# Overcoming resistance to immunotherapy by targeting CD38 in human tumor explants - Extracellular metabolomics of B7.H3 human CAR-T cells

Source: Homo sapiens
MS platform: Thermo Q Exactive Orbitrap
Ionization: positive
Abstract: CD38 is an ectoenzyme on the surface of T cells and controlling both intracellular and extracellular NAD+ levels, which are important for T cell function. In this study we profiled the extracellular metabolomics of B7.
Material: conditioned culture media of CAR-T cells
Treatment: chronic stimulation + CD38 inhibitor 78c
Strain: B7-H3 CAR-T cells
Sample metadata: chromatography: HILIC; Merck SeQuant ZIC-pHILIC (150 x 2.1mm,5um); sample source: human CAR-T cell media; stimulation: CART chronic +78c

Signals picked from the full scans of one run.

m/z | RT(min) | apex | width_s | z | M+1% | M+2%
212.103 | 4.58 | 1.9e6 | 23 | - | - | -
173.092 | 4.58 | 1.7e6 | 18 | - | - | -
326.146 | 4.58 | 5.4e5 | 21 | - | - | -
283.122 | 4.60 | 3.9e5 | 22 | - | - | -
311.146 | 4.62 | 3.6e6 | 16 | - | - | -
86.071 | 4.62 | 2.8e6 | 17 | - | - | -
290.059 | 4.62 | 2.2e6 | 23 | - | - | -
228.122 | 4.62 | 1.8e6 | 10 | - | - | -
129.066 | 4.62 | 1.5e6 | 13 | - | - | -
199.085 | 4.62 | 1.3e6 | 39 | - | - | -
123.041 | 4.62 | 8.7e5 | 84 | - | - | -
350.121 | 4.62 | 7.0e5 | 30 | - | - | -
488.158 | 4.62 | 5.0e5 | 17 | - | - | -
279.132 | 4.62 | 4.4e5 | 14 | - | - | -
420.171 | 4.62 | 3.9e5 | 16 | - | - | -
155.093 | 4.63 | 6.0e5 | 18 | - | - | -
170.137 | 4.63 | 5.0e5 | 14 | - | - | -
152.022 | 4.63 | 4.1e5 | 15 | - | - | -
100.112 | 4.63 | 3.6e5 | 26 | - | - | -
227.137 | 4.65 | 5.1e5 | 9 | - | - | -
158.030 | 4.65 | 4.3e5 | 10 | - | - | -
118.082 | 4.67 | 5.1e5 | 9 | - | - | -
194.118 | 4.67 | 5.1e5 | 7 | - | - | -
114.035 | 4.69 | 2.4e6 | 3 | - | - | -
339.141 | 4.69 | 2.0e6 | 11 | 1 | 15 | -
278.087 | 4.69 | 1.9e6 | 15 | - | - | -
114.080 | 4.69 | 1.1e6 | 7 | - | - | -
170.093 | 4.69 | 9.5e5 | 17 | - | - | -
172.080 | 4.69 | 3.7e5 | 10 | - | - | -
402.115 | 4.71 | 1.9e6 | 16 | 1 | 25 | -
198.078 | 4.71 | 1.0e6 | 33 | - | - | -
128.034 | 4.71 | 7.0e5 | 14 | - | - | -
291.060 | 4.71 | 4.6e5 | 18 | - | - | -
114.098 | 4.73 | 1.8e6 | 11 | - | - | -
469.195 | 4.73 | 8.3e5 | 21 | - | - | -
468.183 | 4.73 | 5.8e5 | 7 | - | - | -
233.096 | 4.73 | 5.6e5 | 18 | - | - | -
168.077 | 4.73 | 3.5e5 | 6 | - | - | -
216.106 | 4.73 | 3.3e5 | 11 | - | - | -
241.155 | 4.75 | 2.7e6 | 24 | 1 | 17 | -
114.038 | 4.75 | 1.9e6 | 7 | - | - | -
120.075 | 4.75 | 1.4e6 | 15 | - | - | -
298.115 | 4.75 | 1.3e6 | 22 | - | - | -
222.080 | 4.75 | 5.7e5 | 13 | - | - | -
237.087 | 4.75 | 5.5e5 | 17 | - | - | -
254.114 | 4.75 | 3.8e5 | 13 | - | - | -
226.082 | 4.77 | 2.3e6 | 14 | - | - | -
508.187 | 4.77 | 6.7e5 | 10 | - | - | -
155.045 | 4.77 | 4.4e5 | 22 | - | - | -
77.038 | 4.79 | 1.0e6 | 6 | - | - | -
227.085 | 4.81 | 3.5e6 | 20 | - | - | -
120.076 | 4.81 | 3.5e6 | 6 | - | - | -
121.065 | 4.81 | 1.3e6 | 16 | - | - | -
411.178 | 4.81 | 1.0e6 | 17 | - | - | -
166.028 | 4.81 | 7.9e5 | 13 | - | - | -
174.113 | 4.81 | 7.8e5 | 8 | - | - | -
311.038 | 4.81 | 6.5e5 | 29 | - | - | -
172.116 | 4.81 | 6.1e5 | 49 | - | - | -
330.145 | 4.81 | 5.6e5 | 15 | - | - | -
142.123 | 4.81 | 3.9e5 | 8 | - | - | -
287.124 | 4.81 | 3.6e5 | 7 | - | - | -
166.076 | 4.83 | 2.4e6 | 10 | - | - | -
356.125 | 4.83 | 7.0e5 | 24 | - | - | -
120.045 | 4.83 | 6.2e5 | 13 | - | - | -
174.058 | 4.84 | 2.0e6 | 25 | - | - | -
166.144 | 4.84 | 1.9e6 | 11 | - | - | -
120.116 | 4.84 | 1.6e6 | 9 | - | - | -
181.080 | 4.84 | 5.0e5 | 29 | - | - | -
175.118 | 4.84 | 3.7e5 | 10 | - | - | -
250.092 | 4.86 | 2.3e6 | 24 | - | - | -
91.054 | 4.86 | 2.3e6 | 10 | - | - | -
263.121 | 4.86 | 1.1e6 | 24 | - | - | -
156.077 | 4.86 | 9.8e5 | 41 | - | - | -
105.070 | 4.86 | 9.1e5 | 16 | - | - | -
102.047 | 4.86 | 8.4e5 | 13 | - | - | -
253.131 | 4.86 | 5.3e5 | 24 | - | - | -
290.087 | 4.86 | 4.2e5 | 36 | - | - | -
128.107 | 4.86 | 3.5e5 | 10 | - | - | -
705.226 | 4.88 | 2.7e6 | 21 | 1 | 33 | -
77.039 | 4.88 | 1.9e6 | 7 | - | - | -
518.196 | 4.88 | 1.5e6 | 13 | - | - | -
247.092 | 4.88 | 1.0e6 | 23 | - | - | -
79.054 | 4.88 | 8.1e5 | 16 | - | - | -
229.082 | 4.88 | 6.9e5 | 18 | - | - | -
199.117 | 4.88 | 6.2e5 | 9 | - | - | -
91.735 | 4.88 | 3.5e5 | 38 | - | - | -
167.084 | 4.90 | 3.6e6 | 16 | - | - | -
230.114 | 4.90 | 2.7e6 | 18 | - | - | -
207.113 | 4.90 | 2.6e6 | 17 | - | - | -
727.209 | 4.90 | 2.6e6 | 21 | - | - | -
550.198 | 4.90 | 2.1e6 | 17 | 1 | 30 | -
560.207 | 4.90 | 2.0e6 | 20 | 1 | 49 | -
311.123 | 4.90 | 1.9e6 | 26 | - | - | -
128.053 | 4.90 | 1.9e6 | 28 | - | - | -
119.073 | 4.90 | 1.7e6 | 14 | - | - | -
597.206 | 4.90 | 1.6e6 | 14 | 1 | 46 | -
325.155 | 4.90 | 1.4e6 | 29 | - | - | -
148.076 | 4.90 | 1.2e6 | 14 | - | - | -
217.064 | 4.90 | 1.0e6 | 24 | - | - | -
392.076 | 4.90 | 9.9e5 | 26 | - | - | -
